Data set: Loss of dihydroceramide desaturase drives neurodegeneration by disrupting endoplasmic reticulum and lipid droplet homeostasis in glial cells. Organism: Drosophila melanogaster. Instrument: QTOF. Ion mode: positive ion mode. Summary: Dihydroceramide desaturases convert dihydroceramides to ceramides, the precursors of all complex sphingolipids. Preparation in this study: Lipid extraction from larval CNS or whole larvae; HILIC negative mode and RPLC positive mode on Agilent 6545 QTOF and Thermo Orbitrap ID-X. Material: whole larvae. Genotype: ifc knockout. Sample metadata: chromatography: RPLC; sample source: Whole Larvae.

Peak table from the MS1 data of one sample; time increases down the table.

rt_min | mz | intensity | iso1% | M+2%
1.31 | 288.228 | 4.8e3 | - | -
1.31 | 424.195 | 4.6e3 | - | -
1.31 | 675.331 | 4.1e3 | - | -
1.31 | 596.114 | 3.7e3 | - | -
1.31 | 684.130 | 3.6e3 | - | -
1.31 | 546.287 | 3.6e3 | 60 | -
1.31 | 279.687 | 3.1e3 | - | -
1.31 | 610.095 | 3.0e3 | - | -
1.31 | 350.227 | 3.0e3 | - | -
1.31 | 470.296 | 2.6e3 | - | -
1.31 | 457.275 | 2.6e3 | - | -
1.31 | 321.700 | 2.4e3 | - | -
1.31 | 531.296 | 2.3e3 | - | -
1.31 | 604.304 | 2.2e3 | - | -
1.31 | 516.305 | 1.7e3 | - | -
1.31 | 688.149 | 1.7e3 | - | -
1.32 | 261.037 | 8.9e3 | - | -
1.32 | 364.066 | 8.6e3 | - | -
1.32 | 501.166 | 7.9e3 | - | -
1.32 | 203.011 | 7.5e3 | - | -
1.32 | 118.065 | 7.4e3 | - | -
1.32 | 137.047 | 6.9e3 | - | -
1.32 | 260.055 | 6.9e3 | - | -
1.32 | 928.268 | 6.6e3 | - | -
1.32 | 766.216 | 6.4e3 | - | -
1.32 | 355.234 | 5.3e3 | - | -
1.32 | 352.063 | 5.1e3 | - | -
1.32 | 91.054 | 5.1e3 | - | -
1.32 | 684.257 | 5.0e3 | - | -
1.32 | 316.140 | 4.5e3 | - | -
1.32 | 333.169 | 4.3e3 | - | -
1.32 | 489.244 | 4.2e3 | - | -
1.32 | 119.036 | 4.0e3 | - | -
1.32 | 1132.539 | 3.9e3 | 154 | -
1.32 | 227.011 | 3.6e3 | - | -
1.32 | 784.126 | 3.6e3 | - | -
1.32 | 342.141 | 3.5e3 | - | -
1.32 | 1211.584 | 3.3e3 | - | -
1.32 | 521.073 | 3.3e3 | - | -
1.32 | 185.129 | 3.1e3 | - | -
